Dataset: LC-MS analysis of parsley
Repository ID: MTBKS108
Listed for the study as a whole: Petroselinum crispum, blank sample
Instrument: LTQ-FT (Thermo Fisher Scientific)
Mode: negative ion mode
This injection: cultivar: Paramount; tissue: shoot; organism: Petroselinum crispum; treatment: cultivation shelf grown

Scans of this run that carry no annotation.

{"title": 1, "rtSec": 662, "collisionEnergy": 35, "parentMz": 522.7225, "m_z": [438.8350, 333.2650, 348.2126, 411.1218, 450.8196, 443.1811], "rel_int": [100, 10, 8, 4, 4, 3]}

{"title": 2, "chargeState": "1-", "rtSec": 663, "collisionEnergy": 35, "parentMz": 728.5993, "m_z": [644.6381, 560.6420, 644.0294, 554.2112, 551.9755, 555.0638], "rel_int": [100, 21, 14, 11, 8, 5]}

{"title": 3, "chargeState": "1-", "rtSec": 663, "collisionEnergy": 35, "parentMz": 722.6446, "m_z": [638.1450, 638.7664, 554.4539, 586.8745, 636.6542, 699.7307, 548.8381, 546.9219, 482.6938, 602.5041, 451.1682, 470.2876], "rel_int": [100, 48, 37, 19, 16, 8, 7, 7, 6, 6, 4, 3]}

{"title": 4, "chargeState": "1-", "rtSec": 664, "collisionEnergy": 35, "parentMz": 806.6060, "m_z": [722.3089, 638.5170, 554.5753, 637.8795], "rel_int": [100, 55, 11, 6]}

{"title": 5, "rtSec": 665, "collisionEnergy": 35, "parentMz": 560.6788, "m_z": [476.7399, 474.7728], "rel_int": [100, 4]}

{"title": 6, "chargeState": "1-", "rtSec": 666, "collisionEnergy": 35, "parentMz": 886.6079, "m_z": [802.6702, 801.9694, 717.9979, 718.6962, 632.2741, 633.9050, 799.5980, 550.5539, 800.8972, 634.5153, 716.7480, 696.0741, 839.7358, 548.5533], "rel_int": [100, 79, 43, 38, 27, 23, 15, 12, 10, 9, 8, 7, 6, 5]}

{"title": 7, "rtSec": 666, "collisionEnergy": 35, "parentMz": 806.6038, "m_z": [722.3698, 638.4376, 554.5314, 721.6707, 470.7363], "rel_int": [100, 64, 12, 12, 4]}

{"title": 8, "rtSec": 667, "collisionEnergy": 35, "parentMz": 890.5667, "m_z": [806.2407, 722.5712, 721.8882, 638.5843, 637.8566, 804.0165], "rel_int": [100, 36, 15, 13, 3, 3]}

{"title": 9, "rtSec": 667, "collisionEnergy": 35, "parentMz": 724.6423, "m_z": [640.8475, 678.7601, 556.6243, 638.3732], "rel_int": [100, 7, 5, 4]}

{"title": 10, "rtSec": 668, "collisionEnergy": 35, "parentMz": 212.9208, "m_z": [128.8791], "rel_int": [100]}

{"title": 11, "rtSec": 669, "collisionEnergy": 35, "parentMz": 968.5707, "m_z": [883.5486, 799.5207, 715.7158, 797.6224, 800.3104, 884.5782, 801.8154, 713.7695, 632.1810, 548.5670, 921.8533, 881.6725, 547.9200, 462.0803], "rel_int": [100, 47, 29, 21, 18, 17, 16, 14, 11, 10, 7, 5, 4, 3]}

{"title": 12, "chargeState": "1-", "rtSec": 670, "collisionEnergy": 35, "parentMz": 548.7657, "m_z": [464.4166, 380.6550, 465.1614, 323.1675, 462.1073], "rel_int": [100, 72, 7, 5, 4]}

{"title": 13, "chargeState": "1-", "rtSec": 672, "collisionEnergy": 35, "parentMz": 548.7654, "m_z": [464.2604, 464.9301, 462.1162, 296.9118, 302.8316, 503.2725, 323.0286], "rel_int": [100, 54, 10, 6, 5, 3, 3]}

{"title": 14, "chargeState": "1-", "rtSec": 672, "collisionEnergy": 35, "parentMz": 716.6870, "m_z": [632.6215, 548.4031, 464.4579, 631.9457, 550.7768, 572.9330, 630.8597, 554.9327, 601.9307, 512.8835, 644.3917, 552.0179, 698.4072, 670.8174], "rel_int": [100, 94, 28, 24, 16, 12, 11, 9, 9, 8, 8, 8, 8, 7]}

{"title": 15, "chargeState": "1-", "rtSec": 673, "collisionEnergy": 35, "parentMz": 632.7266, "m_z": [548.1397, 548.8300, 547.3657, 308.9262, 613.8407, 614.7392, 526.6500, 439.1949, 470.7438, 521.9959, 496.2487, 546.0864, 380.7277, 378.0905], "rel_int": [100, 82, 39, 30, 12, 11, 11, 10, 10, 9, 9, 7, 7, 6]}

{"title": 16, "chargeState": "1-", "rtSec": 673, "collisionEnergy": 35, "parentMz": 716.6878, "m_z": [632.4288, 548.5260, 464.6682, 550.5325, 580.8134, 630.8417, 586.9992, 698.6583, 670.1822], "rel_int": [100, 54, 26, 8, 5, 5, 4, 4, 3]}

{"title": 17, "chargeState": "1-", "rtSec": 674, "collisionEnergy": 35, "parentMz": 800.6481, "m_z": [632.5345, 548.4377, 715.9302, 716.6425, 464.4458, 754.7502, 296.8502, 380.8115, 782.7531, 734.0656, 634.5273, 717.2935, 714.6611, 757.6223], "rel_int": [100, 89, 79, 77, 24, 20, 10, 8, 8, 7, 5, 5, 5, 4]}

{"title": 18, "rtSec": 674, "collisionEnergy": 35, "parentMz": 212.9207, "m_z": [128.8262], "rel_int": [100]}

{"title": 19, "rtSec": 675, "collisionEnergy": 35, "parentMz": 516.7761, "m_z": [432.8239, 337.3143, 498.9202, 293.1308, 498.2549, 430.8973, 377.0431, 410.7922], "rel_int": [100, 21, 12, 10, 10, 8, 3, 3]}

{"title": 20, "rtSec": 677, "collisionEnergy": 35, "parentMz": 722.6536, "m_z": [676.4689, 638.7316, 704.7510, 592.4471, 554.6425, 686.7596, 565.1848], "rel_int": [100, 63, 26, 22, 10, 8, 3]}

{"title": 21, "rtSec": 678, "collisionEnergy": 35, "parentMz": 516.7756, "m_z": [432.9143, 337.1532, 430.8934, 498.7911, 498.1163, 432.2850, 293.2728, 471.1234], "rel_int": [100, 27, 19, 16, 10, 9, 5, 4]}

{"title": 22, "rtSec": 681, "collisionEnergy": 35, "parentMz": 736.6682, "m_z": [652.6172, 568.7426, 650.5159, 566.8160, 718.4561], "rel_int": [100, 16, 16, 7, 5]}

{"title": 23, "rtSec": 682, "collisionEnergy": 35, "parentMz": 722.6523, "m_z": [676.4807, 638.4711, 592.5526, 554.6706], "rel_int": [100, 34, 11, 7]}

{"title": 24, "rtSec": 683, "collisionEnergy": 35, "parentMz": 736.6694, "m_z": [652.5540, 650.5747, 568.7646, 566.7757, 718.7713], "rel_int": [100, 13, 13, 5, 5]}

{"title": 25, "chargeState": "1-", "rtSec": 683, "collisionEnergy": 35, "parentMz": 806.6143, "m_z": [722.4910, 638.4705, 760.7247, 720.2883, 732.7310, 683.0829, 721.0656, 468.5540, 627.2067, 723.2021, 706.6364, 758.7269], "rel_int": [100, 29, 28, 12, 9, 7, 5, 5, 5, 4, 4, 3]}

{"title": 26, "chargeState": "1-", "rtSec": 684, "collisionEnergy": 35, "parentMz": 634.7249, "m_z": [550.5956, 466.7828, 464.4059, 466.1558, 548.4794, 549.9006, 380.4551], "rel_int": [100, 22, 9, 8, 6, 5, 3]}

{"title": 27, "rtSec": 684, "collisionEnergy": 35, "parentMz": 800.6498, "m_z": [716.4036, 548.5421, 632.5767, 380.7289, 631.9194, 547.3732, 714.8394, 753.3627, 463.8570, 776.9502, 754.7303, 782.1671], "rel_int": [100, 90, 77, 9, 9, 8, 5, 5, 4, 4, 3, 3]}

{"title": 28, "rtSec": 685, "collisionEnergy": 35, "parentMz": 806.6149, "m_z": [722.4479, 720.6398, 760.5561, 638.7583, 554.6368, 638.1315, 732.8467, 608.3583, 676.7648, 636.8262, 788.3806, 667.6636, 552.3265, 739.8334], "rel_int": [100, 35, 22, 20, 20, 18, 17, 11, 7, 7, 6, 5, 5, 3]}

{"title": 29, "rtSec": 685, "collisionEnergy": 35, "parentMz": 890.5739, "m_z": [806.3336, 844.2897, 722.4324, 804.5248, 720.7155, 552.6801, 675.8553, 786.7228], "rel_int": [100, 17, 15, 12, 7, 6, 4, 3]}

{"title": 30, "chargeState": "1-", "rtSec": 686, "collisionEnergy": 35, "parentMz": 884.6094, "m_z": [800.0822, 800.7100, 716.5789, 548.4194, 632.4917, 715.9313, 714.1745, 798.5530, 380.8259, 296.7764, 797.8940, 296.0948, 464.4991], "rel_int": [100, 89, 78, 61, 57, 33, 17, 16, 13, 6, 6, 5, 4]}

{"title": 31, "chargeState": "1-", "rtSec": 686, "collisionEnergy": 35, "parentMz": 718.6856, "m_z": [634.5915, 550.6068, 633.9881, 548.4913, 466.5504, 632.4557, 672.4763, 549.8397], "rel_int": [100, 65, 39, 20, 18, 17, 10, 9]}

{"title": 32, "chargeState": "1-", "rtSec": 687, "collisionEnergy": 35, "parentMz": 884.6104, "m_z": [800.3364, 716.5230, 632.3791, 548.5245, 714.4127, 715.6016, 798.4704, 838.6427, 630.4370, 296.7301], "rel_int": [100, 59, 32, 18, 11, 10, 6, 6, 4, 3]}

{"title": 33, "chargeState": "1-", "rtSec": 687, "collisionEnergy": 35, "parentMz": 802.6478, "m_z": [718.5385, 634.3517, 548.3459, 717.7172, 632.6176, 550.4465, 464.7725, 549.6002, 382.8403, 380.9665, 756.3613, 716.2696], "rel_int": [100, 84, 31, 30, 30, 27, 15, 12, 8, 8, 8, 7]}

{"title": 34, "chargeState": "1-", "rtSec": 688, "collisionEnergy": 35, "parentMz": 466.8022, "m_z": [382.8454, 380.4701, 298.8667, 382.1746, 298.2042, 300.9410, 381.1117], "rel_int": [100, 23, 20, 9, 8, 5, 3]}

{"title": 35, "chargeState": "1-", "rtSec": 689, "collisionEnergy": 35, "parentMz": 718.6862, "m_z": [634.5287, 635.1945, 550.6207, 548.5821, 644.5613], "rel_int": [100, 9, 7, 6, 4]}

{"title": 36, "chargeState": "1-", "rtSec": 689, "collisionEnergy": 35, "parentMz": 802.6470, "m_z": [717.9577, 634.1057, 718.6053, 632.4234, 550.6037, 634.8986, 466.4916, 716.4843, 548.5179, 756.5479, 495.5045, 785.1077, 715.7104, 649.5576], "rel_int": [100, 64, 61, 43, 35, 26, 23, 22, 15, 10, 9, 8, 8, 7]}

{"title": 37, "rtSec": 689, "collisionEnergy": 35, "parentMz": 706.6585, "m_z": [622.4676, 538.5311, 454.5000, 621.7694, 660.5901], "rel_int": [100, 74, 17, 12, 11]}

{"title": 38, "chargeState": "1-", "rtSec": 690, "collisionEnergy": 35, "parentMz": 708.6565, "m_z": [624.4223, 540.4620, 456.5475, 538.5807, 623.6516, 539.8549, 622.6212, 662.6885, 454.5051], "rel_int": [100, 79, 23, 17, 15, 14, 9, 5, 4]}

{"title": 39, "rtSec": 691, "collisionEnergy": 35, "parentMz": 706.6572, "m_z": [622.5614, 538.5169, 621.8309, 370.7551, 660.5251], "rel_int": [100, 89, 21, 11, 8]}

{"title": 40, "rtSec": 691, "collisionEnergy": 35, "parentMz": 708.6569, "m_z": [624.3062, 540.5726, 456.5032, 538.5470, 622.4778, 372.7569, 539.8511, 662.5385], "rel_int": [100, 51, 16, 8, 6, 5, 4, 3]}

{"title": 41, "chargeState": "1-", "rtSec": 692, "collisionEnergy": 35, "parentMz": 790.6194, "m_z": [706.4882, 622.2601, 538.5417, 622.8789, 705.7502, 620.3617, 454.7626, 370.7033, 563.6389, 570.2359], "rel_int": [100, 48, 34, 21, 7, 6, 6, 6, 3, 3]}

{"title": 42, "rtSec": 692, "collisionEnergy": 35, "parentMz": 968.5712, "m_z": [799.9477, 884.2946, 800.6322, 716.3151, 632.5350, 548.2348, 630.7334, 857.9615, 757.0301], "rel_int": [100, 66, 57, 46, 45, 12, 9, 8, 5]}

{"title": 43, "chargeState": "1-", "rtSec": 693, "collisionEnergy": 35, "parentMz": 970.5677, "m_z": [802.3819, 885.5117, 718.5083, 716.2816, 717.8885, 801.4576, 886.3399, 884.1932, 800.2546, 717.2654, 632.4426, 799.5807, 382.0725, 466.1368], "rel_int": [100, 95, 48, 45, 43, 32, 32, 27, 21, 20, 18, 15, 14, 13]}

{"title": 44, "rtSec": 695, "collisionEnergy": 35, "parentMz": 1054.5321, "m_z": [970.3008, 886.4875, 634.2658, 802.5813, 632.2996, 823.2635, 1010.7913], "rel_int": [100, 63, 36, 8, 5, 4, 4]}

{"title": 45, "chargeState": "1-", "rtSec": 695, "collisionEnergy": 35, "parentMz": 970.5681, "m_z": [802.3181, 886.1297, 885.0701, 633.8237, 548.6659, 799.7020, 801.5711, 632.4658, 800.4399, 550.6003, 717.7834, 716.5973, 718.5269, 634.6962], "rel_int": [100, 92, 83, 51, 48, 42, 41, 41, 38, 36, 33, 33, 22, 19]}

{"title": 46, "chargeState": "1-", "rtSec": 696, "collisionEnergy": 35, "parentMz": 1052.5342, "m_z": [884.5660, 800.4395, 967.5421, 594.2802, 968.7693], "rel_int": [100, 35, 35, 26, 17]}

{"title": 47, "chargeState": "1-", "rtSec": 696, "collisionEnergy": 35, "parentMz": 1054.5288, "m_z": [634.7242, 802.3925, 970.2603, 632.5496, 886.1326, 548.2196], "rel_int": [100, 67, 66, 65, 41, 19]}

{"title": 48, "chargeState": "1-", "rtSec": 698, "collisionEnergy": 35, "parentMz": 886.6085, "m_z": [802.2978, 634.3211, 717.6902, 632.4069, 801.6317, 548.6443, 718.5519, 716.3734, 633.3867, 801.0192, 799.9692, 550.6585, 549.9518, 466.5417], "rel_int": [100, 84, 78, 71, 62, 54, 53, 37, 36, 33, 25, 22, 22, 17]}

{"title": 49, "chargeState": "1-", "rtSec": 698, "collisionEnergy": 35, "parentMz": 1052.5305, "m_z": [968.8271, 800.8632], "rel_int": [100, 10]}

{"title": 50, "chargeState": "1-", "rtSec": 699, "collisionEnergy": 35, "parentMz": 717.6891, "m_z": [549.6484, 633.6388, 632.5997, 587.9495, 381.7225, 670.7570, 548.3463, 657.8662, 671.8337, 586.9722, 297.7420, 549.0170, 580.7899, 463.6578], "rel_int": [100, 62, 50, 32, 18, 17, 14, 12, 7, 7, 5, 5, 4, 3]}

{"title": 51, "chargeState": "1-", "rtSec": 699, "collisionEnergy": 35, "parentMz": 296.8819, "m_z": [214.8209, 128.9146, 284.0921, 130.9586, 280.0135, 213.0768, 211.0586], "rel_int": [100, 83, 47, 38, 28, 12, 5]}

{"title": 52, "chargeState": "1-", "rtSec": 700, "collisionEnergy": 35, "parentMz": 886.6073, "m_z": [801.8915, 634.1926, 718.4245, 550.3898, 802.6102, 632.2352, 716.2928, 756.2673, 548.4446, 634.9064, 800.4609, 555.1602, 721.0030, 717.6663], "rel_int": [100, 73, 48, 36, 26, 24, 23, 20, 15, 13, 13, 13, 13, 10]}

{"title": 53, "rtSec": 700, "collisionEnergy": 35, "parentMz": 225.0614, "m_z": [179.0329], "rel_int": [100]}

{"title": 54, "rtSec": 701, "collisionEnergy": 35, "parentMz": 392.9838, "m_z": [308.8543, 347.2199, 377.0249, 307.0472, 308.0720, 209.0374, 269.0512, 373.9393, 320.8927, 129.0871, 362.9217, 254.2349, 267.0191, 375.2105], "rel_int": [100, 40, 34, 25, 21, 21, 14, 13, 11, 11, 11, 10, 9, 7]}

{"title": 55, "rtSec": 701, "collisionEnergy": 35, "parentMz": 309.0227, "m_z": [291.2586, 224.9679, 224.1031, 143.8264], "rel_int": [100, 70, 68, 39]}

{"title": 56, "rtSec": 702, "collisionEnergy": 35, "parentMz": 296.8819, "m_z": [128.9389, 212.8006], "rel_int": [100, 46]}

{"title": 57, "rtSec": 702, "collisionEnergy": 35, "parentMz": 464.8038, "m_z": [296.6946, 379.0790, 213.0373, 374.7893], "rel_int": [100, 19, 5, 3]}

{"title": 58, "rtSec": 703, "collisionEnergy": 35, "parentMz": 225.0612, "m_z": [179.1162], "rel_int": [100]}

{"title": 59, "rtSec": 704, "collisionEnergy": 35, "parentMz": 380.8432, "m_z": [296.8348, 296.2291, 212.7986, 128.9133], "rel_int": [100, 12, 9, 6]}

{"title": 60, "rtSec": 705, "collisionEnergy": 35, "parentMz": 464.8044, "m_z": [380.8665, 380.2303, 296.7501, 280.9819, 379.1704, 322.1033, 329.1774, 446.8645, 302.9639, 375.3606, 392.9257, 328.1288, 294.0322, 390.2393], "rel_int": [100, 41, 29, 22, 19, 15, 11, 9, 8, 7, 6, 6, 5, 5]}

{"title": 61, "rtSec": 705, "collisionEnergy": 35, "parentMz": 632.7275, "m_z": [548.2375, 548.8774, 464.7037, 448.1290, 297.0942, 365.0715, 585.8632, 446.9996, 379.0742, 555.1171, 380.2891, 462.9756, 547.1599, 536.1746], "rel_int": [100, 61, 34, 20, 19, 16, 14, 12, 10, 10, 10, 9, 6, 6]}

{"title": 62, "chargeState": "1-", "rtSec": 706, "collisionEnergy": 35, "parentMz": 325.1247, "m_z": [193.0748, 307.1498, 246.9579, 101.0333, 98.9832, 188.8275, 169.7955], "rel_int": [100, 37, 19, 9, 6, 5, 3]}

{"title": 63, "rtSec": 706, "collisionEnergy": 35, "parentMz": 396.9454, "m_z": [312.9834, 228.9910, 185.1019, 380.1382, 145.0277, 271.3264, 254.1569, 379.2782], "rel_int": [100, 30, 13, 11, 9, 8, 6, 5]}

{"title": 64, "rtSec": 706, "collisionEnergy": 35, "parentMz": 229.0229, "m_z": [145.0049], "rel_int": [100]}

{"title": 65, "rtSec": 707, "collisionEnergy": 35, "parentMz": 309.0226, "m_z": [291.2617, 186.9790, 127.1522, 263.2733, 193.9538, 132.1373], "rel_int": [100, 94, 74, 45, 43, 36]}

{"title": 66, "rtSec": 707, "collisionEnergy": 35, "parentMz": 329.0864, "m_z": [144.9724, 127.0151], "rel_int": [100, 11]}

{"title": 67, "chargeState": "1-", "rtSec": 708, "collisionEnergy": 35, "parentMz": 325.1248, "m_z": [306.9214, 193.0666, 308.0288, 264.9060, 145.0416, 207.1898, 149.9100, 184.0466, 183.0037, 127.1268, 151.0008, 310.3636], "rel_int": [100, 45, 45, 43, 40, 24, 20, 16, 14, 14, 13, 4]}

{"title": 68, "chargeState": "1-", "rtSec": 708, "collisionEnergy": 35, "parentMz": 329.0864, "m_z": [144.9873, 126.9694], "rel_int": [100, 8]}

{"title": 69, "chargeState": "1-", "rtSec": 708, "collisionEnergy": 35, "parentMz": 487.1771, "m_z": [341.1569, 145.0334, 402.8780, 441.0805], "rel_int": [100, 77, 13, 9]}

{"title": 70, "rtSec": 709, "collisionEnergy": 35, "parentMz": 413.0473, "m_z": [329.1865, 273.1186, 367.0003, 262.8857], "rel_int": [100, 34, 15, 11]}

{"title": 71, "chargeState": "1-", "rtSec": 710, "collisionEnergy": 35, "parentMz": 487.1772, "m_z": [341.1562, 144.9914, 440.9571], "rel_int": [100, 72, 4]}

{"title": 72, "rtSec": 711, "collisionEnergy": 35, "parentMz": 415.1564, "m_z": [296.8165, 209.0792, 269.2029, 396.9873], "rel_int": [100, 75, 74, 50]}

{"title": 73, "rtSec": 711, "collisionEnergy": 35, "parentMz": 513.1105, "m_z": [329.1209, 342.1542, 346.9080, 377.9118, 495.7896, 494.7440, 476.9330, 237.1541, 305.9251, 379.0173, 348.2230, 409.9589, 380.2331, 453.1732], "rel_int": [100, 50, 45, 44, 43, 37, 35, 24, 20, 19, 16, 16, 14, 10]}

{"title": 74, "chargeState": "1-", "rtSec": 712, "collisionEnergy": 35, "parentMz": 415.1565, "m_z": [397.2390, 398.2150, 232.1006, 299.2443, 264.1050], "rel_int": [100, 63, 46, 41, 9]}

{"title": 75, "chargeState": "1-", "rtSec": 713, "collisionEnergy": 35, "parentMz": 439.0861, "m_z": [422.0542, 421.1790, 403.0803, 178.9406, 306.2837, 318.9545, 349.1303, 165.0197, 341.3917, 310.8620, 132.1569, 305.1394, 272.2027], "rel_int": [100, 42, 17, 12, 11, 11, 10, 10, 9, 8, 7, 7, 4]}

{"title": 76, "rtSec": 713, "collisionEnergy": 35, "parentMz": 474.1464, "m_z": [456.1307, 385.7924, 341.2049, 288.9982, 294.3229, 251.2844, 338.1411, 415.2804, 326.9207, 327.7213, 303.3230, 346.0832, 376.7061, 370.9935], "rel_int": [100, 65, 63, 55, 53, 53, 41, 31, 28, 28, 23, 22, 17, 16]}

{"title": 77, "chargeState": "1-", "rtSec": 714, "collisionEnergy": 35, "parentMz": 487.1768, "m_z": [342.1794, 341.2748, 145.0119, 146.0110, 470.0377, 355.4186, 349.6997, 389.8954, 302.0328, 320.2493, 241.9053, 305.0889, 179.0162, 452.1109], "rel_int": [100, 84, 72, 60, 33, 16, 15, 12, 11, 11, 10, 7, 5, 5]}

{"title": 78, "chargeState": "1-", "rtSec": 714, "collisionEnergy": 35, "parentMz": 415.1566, "m_z": [398.0085, 370.0685, 192.9401, 214.8620, 399.2287, 233.1879, 282.1212, 179.0542, 232.1636, 343.7786, 387.6746], "rel_int": [100, 73, 60, 44, 38, 34, 21, 16, 13, 9, 8]}

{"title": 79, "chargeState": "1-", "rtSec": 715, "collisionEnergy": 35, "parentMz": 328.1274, "m_z": [146.0736, 127.9510, 183.7945], "rel_int": [100, 11, 4]}

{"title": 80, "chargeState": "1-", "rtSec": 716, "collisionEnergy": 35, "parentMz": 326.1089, "m_z": [235.9649, 116.9875, 194.1501, 112.8640, 308.0844, 309.1272, 241.9915, 180.0822, 183.1919], "rel_int": [100, 83, 62, 53, 37, 34, 29, 27, 20]}

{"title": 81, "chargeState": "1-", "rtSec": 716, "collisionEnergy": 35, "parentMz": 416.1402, "m_z": [326.2523, 343.8860, 232.9399, 268.9874, 355.8636, 146.0105, 325.2129, 127.9210, 251.0821, 209.1283], "rel_int": [100, 100, 70, 42, 33, 30, 29, 28, 16, 16]}

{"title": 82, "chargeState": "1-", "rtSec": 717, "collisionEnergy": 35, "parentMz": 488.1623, "m_z": [146.1537, 469.7771, 341.2252, 304.0874, 315.1527, 237.1855, 342.1338, 207.2181, 300.9952, 300.3703, 317.1577, 390.0598, 350.1930, 416.4570], "rel_int": [100, 35, 32, 16, 15, 14, 13, 12, 12, 10, 10, 8, 8, 7]}

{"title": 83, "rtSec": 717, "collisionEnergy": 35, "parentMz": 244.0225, "m_z": [146.0034, 201.0992, 226.2388], "rel_int": [100, 6, 4]}

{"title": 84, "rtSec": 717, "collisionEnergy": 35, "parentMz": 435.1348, "m_z": [416.8323, 145.9170, 337.0541, 344.9329, 260.9273, 287.9949, 233.0163, 331.3257, 346.1433, 213.1927], "rel_int": [100, 67, 51, 50, 40, 37, 34, 28, 23, 11]}

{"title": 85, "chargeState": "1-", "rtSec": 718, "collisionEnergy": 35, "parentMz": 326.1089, "m_z": [282.2960, 183.2000, 199.8949, 184.2246, 160.0935, 171.1436, 186.9128, 266.0771], "rel_int": [100, 55, 50, 28, 26, 22, 14, 10]}

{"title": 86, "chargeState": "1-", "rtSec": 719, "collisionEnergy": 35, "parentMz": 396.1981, "m_z": [145.8744, 255.2031, 378.3353, 274.1059, 260.1139, 194.9754, 307.2192, 127.9998, 306.1567], "rel_int": [100, 20, 14, 14, 13, 7, 7, 7, 6]}

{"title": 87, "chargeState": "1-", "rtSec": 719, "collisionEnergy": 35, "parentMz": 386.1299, "m_z": [145.9303, 128.0461, 239.0893, 288.0132, 148.9839], "rel_int": [100, 13, 10, 3, 3]}

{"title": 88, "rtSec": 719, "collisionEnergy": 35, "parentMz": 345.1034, "m_z": [301.1263, 327.0286, 300.1164, 256.9476, 162.1933, 271.9961, 310.2994, 328.2304, 180.9660], "rel_int": [100, 22, 17, 13, 6, 5, 5, 4, 3]}

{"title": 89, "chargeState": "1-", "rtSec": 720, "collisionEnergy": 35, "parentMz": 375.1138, "m_z": [195.1322, 239.1543, 165.0065, 151.8801, 237.1214, 287.7675, 328.7718, 358.3903, 329.3757, 241.9978, 211.2265, 285.1692, 118.1543, 283.9212], "rel_int": [100, 71, 54, 36, 31, 24, 21, 19, 17, 13, 10, 10, 10, 8]}

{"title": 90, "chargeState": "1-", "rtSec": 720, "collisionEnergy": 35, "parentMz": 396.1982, "m_z": [145.9166, 378.1836, 177.1033, 260.2862, 292.3521, 350.1452, 183.9438], "rel_int": [100, 63, 59, 43, 18, 16, 8]}

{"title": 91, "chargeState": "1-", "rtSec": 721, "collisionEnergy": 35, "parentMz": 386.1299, "m_z": [146.0175, 127.9080, 238.9693, 368.1238], "rel_int": [100, 12, 12, 4]}
